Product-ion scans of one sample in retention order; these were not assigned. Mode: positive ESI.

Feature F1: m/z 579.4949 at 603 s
- vs, 50-100%: 579.494
- m, 4-15%: 111.071; 120.065; 232.987; 255.221; 281.253; 340.273; 375.750; 474.566; 508.732; 509.322; 521.382; 568.798; 577.447

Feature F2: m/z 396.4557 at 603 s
- vs, 50-100%: 396.455
- s, 15-50%: 214.253; 296.293
- m, 4-15%: 104.052; 115.064; 117.073; 127.143; 163.813; 219.964; 285.167; 338.348; 353.126; 394.273; 394.445

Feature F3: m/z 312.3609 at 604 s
- vs, 50-100%: 312.361
- s, 15-50%: 239.860; 268.854
- m, 4-15%: 107.947; 176.159; 261.044; 287.683; 298.775; 308.711; 310.146

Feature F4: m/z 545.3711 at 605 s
- vs, 50-100%: 545.373
- s, 15-50%: 132.054; 134.014; 153.823; 249.214; 270.974; 277.199; 307.230; 417.350; 476.406; 525.684; 534.831; 543.408; 543.861

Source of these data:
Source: Homo sapiens
Instrument: maXis
Preparation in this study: Moist swabs (50% ethanol), extracted in ethanol-water (1:1); reverse-phase C18 LC, ESI positive, Bruker maXis Impact MS/MS.
This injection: method: electrospray ionization (positive), C18 reverse phase, maXis Impact; material: skin swab; extract: ethanol-water (1:1); clinical group: healthy
Project: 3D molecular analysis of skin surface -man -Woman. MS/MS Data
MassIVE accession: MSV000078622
